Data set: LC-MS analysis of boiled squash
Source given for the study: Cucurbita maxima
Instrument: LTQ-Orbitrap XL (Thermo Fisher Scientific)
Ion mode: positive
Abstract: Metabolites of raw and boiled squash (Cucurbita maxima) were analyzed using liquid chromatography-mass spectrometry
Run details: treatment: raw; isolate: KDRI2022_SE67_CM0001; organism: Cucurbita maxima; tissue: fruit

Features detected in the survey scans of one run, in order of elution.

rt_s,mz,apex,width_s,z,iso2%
2208,294.258,7.4e4,28,-,-
2209,235.185,1.9e5,13,1,-
2209,1092.819,7.3e4,16,-,-
2211,1092.317,1.3e5,16,-,-
2211,1092.067,9.1e4,15,2,-
2213,283.096,3.2e5,12,1,-
2213,102.091,2.8e5,28,-,-
2214,158.154,2.6e5,15,1,-
2218,819.986,1.1e5,366,-,-
2219,146.980,4.4e5,50,-,-
2219,694.401,1.0e5,10,1,-
2221,235.188,1.1e5,11,-,-
2235,816.985,6.6e5,542,1,-
2235,814.988,6.0e5,668,-,-
2235,812.991,2.5e5,667,-,-
2235,235.175,2.2e5,68,-,-
2235,1148.761,2.0e5,217,1,-
2235,236.178,1.7e5,923,-,-
2235,404.319,7.2e4,209,-,-
2237,476.277,2.6e5,10,1,-
2256,1251.933,1.8e5,26,2,-
2258,1251.682,1.1e5,32,2,-
2263,235.189,8.3e4,11,-,-
2266,235.170,8.3e4,39,-,-
2268,953.535,8.0e4,16,2,-
2269,1270.711,3.1e5,16,3,-
2269,235.174,2.0e5,43,-,-
2272,953.786,9.0e4,14,1,-
2274,476.277,1.9e5,11,1,-
2276,146.980,4.2e5,11,-,-
2285,146.980,4.6e5,6,-,-
2285,304.300,1.8e5,8,1,-
2285,235.171,8.1e4,29,-,-
2290,102.091,3.3e5,79,-,-
2290,235.175,2.4e5,27,-,-
2297,235.191,8.9e4,23,1,-
2305,615.404,2.5e5,13,1,10
2308,696.417,1.2e5,11,1,7
2314,518.324,3.7e5,11,1,4
2322,235.184,3.0e5,63,-,-
2322,235.169,1.1e5,27,-,-
2326,146.980,5.1e5,8,-,-
2332,235.175,2.1e5,30,-,-
2332,327.008,1.9e5,19,1,96
2335,378.044,7.6e4,56,-,-
2337,146.980,4.6e5,16,-,-
2338,235.168,8.5e4,50,-,-
2350,235.185,2.2e5,21,-,-
2351,146.980,4.8e5,14,-,-
2351,701.372,7.8e4,11,1,-
2353,696.417,2.0e5,9,1,8
2356,518.324,4.3e5,13,1,4
2356,599.409,2.6e5,24,1,9
2366,297.112,9.4e4,18,1,-
2369,191.179,7.5e4,21,-,-
2370,146.980,5.0e5,11,-,-
2372,236.178,1.6e5,91,-,-
2375,545.944,9.1e4,297,-,-
2378,209.190,1.3e5,24,1,-
2378,315.253,7.3e4,10,-,-
2380,478.293,7.1e5,11,1,3
2380,146.980,5.1e5,25,-,-
2385,102.091,2.7e5,40,-,-
2388,145.050,1.8e5,712,-,-
2389,235.175,2.5e5,65,-,-
2404,236.178,1.7e5,143,-,-
2404,315.253,1.2e5,11,1,-
2404,297.242,7.8e4,11,-,-
2405,1102.820,4.4e5,11,1,-
2405,1102.570,3.3e5,11,2,-
2405,102.091,2.7e5,51,-,-
2405,1103.321,2.5e5,13,-,-
2405,1469.423,1.9e5,14,3,-
2405,1102.319,1.2e5,13,-,-
2405,1477.753,8.7e4,14,-,-
2405,1477.418,8.5e4,13,-,-
2405,1477.082,7.5e4,11,1,-
2409,1476.102,8.3e4,13,-,-
2410,146.980,5.0e5,17,-,-
2416,288.253,5.9e5,13,1,-
2421,332.331,1.1e5,10,1,-
2424,343.266,1.8e5,81,1,-
2426,235.189,7.5e4,6,-,-
2428,360.311,7.9e4,11,1,-
2431,235.175,2.7e5,57,-,-
2432,546.278,7.6e4,110,-,-
2442,372.347,1.6e5,9,1,-
2443,235.191,9.2e4,30,-,-
2448,532.348,1.3e5,9,1,-
2448,537.303,8.2e4,11,1,-
2450,102.091,2.8e5,96,1,-
2450,235.176,2.2e5,20,-,-
2451,194.118,2.0e5,11,1,-
2457,146.980,5.0e5,13,-,-
2457,672.417,9.9e4,9,1,-
2457,677.372,7.6e4,9,1,-
2462,332.331,3.3e5,8,1,-
2473,235.185,2.5e5,90,1,-
2473,378.045,8.4e4,47,-,-
2478,146.980,5.5e5,29,-,-
